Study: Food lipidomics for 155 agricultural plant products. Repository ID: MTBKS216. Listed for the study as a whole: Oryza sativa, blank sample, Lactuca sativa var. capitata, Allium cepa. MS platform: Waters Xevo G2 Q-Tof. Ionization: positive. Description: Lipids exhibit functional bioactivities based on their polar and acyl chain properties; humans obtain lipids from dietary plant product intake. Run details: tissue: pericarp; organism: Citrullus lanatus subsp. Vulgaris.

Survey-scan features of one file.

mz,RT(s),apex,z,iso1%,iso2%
199.168,153,4.7e2,-,-,-
197.003,153,3.1e2,-,-,-
604.426,154,3.2e2,-,-,-
585.425,154,1.4e3,-,-,-
169.135,154,6.8e2,-,-,-
349.264,154,4.9e2,-,-,-
636.421,155,1.0e3,-,-,-
171.151,155,7.8e2,-,-,-
339.284,156,6.0e2,-,-,-
840.547,156,5.4e2,1,38,-
181.118,156,4.1e2,-,-,-
374.322,156,3.8e2,-,-,-
379.280,157,1.4e3,-,-,-
415.297,157,9.5e2,-,-,-
265.254,157,4.4e2,-,-,-
568.408,157,3.3e2,-,-,-
820.548,158,1.0e3,1,63,-
301.208,158,4.7e2,-,-,-
167.107,158,4.7e2,-,-,-
149.930,158,4.1e2,-,-,-
745.599,158,3.9e2,-,-,-
700.569,158,8.4e2,-,-,-
271.274,158,4.7e2,-,-,-
170.126,159,1.2e3,-,-,-
600.345,159,4.9e2,-,-,-
700.554,159,1.3e3,1,25,-
281.215,160,6.9e2,-,-,-
207.157,160,3.7e2,-,-,-
822.541,160,3.3e2,-,-,-
656.527,161,5.9e2,-,-,-
394.215,161,3.2e2,-,-,-
169.133,161,9.5e2,-,-,-
566.386,162,1.2e3,1,44,-
391.278,162,1.0e3,-,-,-
190.961,162,4.1e2,-,-,-
328.328,162,3.6e2,-,-,-
181.122,162,3.4e2,-,-,-
350.273,163,4.5e2,-,-,-
565.401,163,4.4e2,-,-,-
444.377,164,4.9e2,-,-,-
445.385,164,4.2e2,-,-,-
734.480,164,3.7e2,-,-,-
733.443,164,5.8e2,-,-,-
987.609,164,4.5e2,-,-,-
213.149,164,3.3e2,-,-,-
585.405,165,4.3e2,-,-,-
171.147,165,9.3e2,-,-,-
810.544,165,6.1e2,-,-,-
843.549,165,4.7e2,-,-,-
149.023,165,4.6e2,-,-,-
604.427,165,4.2e2,-,-,-
310.309,166,6.6e2,-,-,-
615.453,167,3.4e2,-,-,-
149.931,167,4.2e2,-,-,-
217.107,167,3.2e2,-,-,-
328.319,168,9.6e2,-,-,-
842.553,168,8.5e2,-,-,-
801.514,168,7.4e2,-,-,-
524.449,168,1.1e3,-,-,-
285.295,168,5.0e2,-,-,-
593.434,168,4.0e2,-,-,-
183.150,168,3.3e2,-,-,-
328.323,168,8.9e2,-,-,-
810.510,168,8.7e2,-,-,-
823.558,168,4.3e2,-,-,-
571.437,168,4.2e2,-,-,-
900.593,168,3.6e2,-,-,-
420.283,168,3.4e2,-,-,-
169.135,168,6.8e2,-,-,-
566.393,168,6.7e2,-,-,-
800.517,169,8.0e2,-,-,-
820.547,169,5.3e2,-,-,-
777.497,169,4.3e2,-,-,-
599.403,169,9.0e2,-,-,-
571.933,169,6.5e2,-,-,-
823.572,169,9.1e2,1,30,-
566.373,169,7.9e2,-,-,-
427.363,169,4.2e2,-,-,-
301.222,170,3.2e2,-,-,-
190.960,170,9.1e2,-,-,-
125.108,170,3.3e2,-,-,-
582.408,170,8.8e2,-,-,-
429.286,170,4.1e2,-,-,-
810.527,170,3.7e2,-,-,-
139.122,170,3.6e2,-,-,-
805.546,171,1.1e3,-,-,-
149.026,171,4.0e2,-,-,-
421.784,171,7.2e2,-,-,-
169.132,171,6.2e2,-,-,-
603.437,171,4.5e2,-,-,-
830.564,171,3.3e2,-,-,-
158.157,171,3.1e2,-,-,-
583.413,171,7.5e2,-,-,-
338.337,171,4.2e2,-,-,-
428.786,171,3.7e2,-,-,-
193.156,171,3.2e2,-,-,-
420.789,171,8.1e2,-,-,-
155.117,171,3.7e2,-,-,-
823.542,172,4.1e2,-,-,-
207.160,172,6.6e2,-,-,-
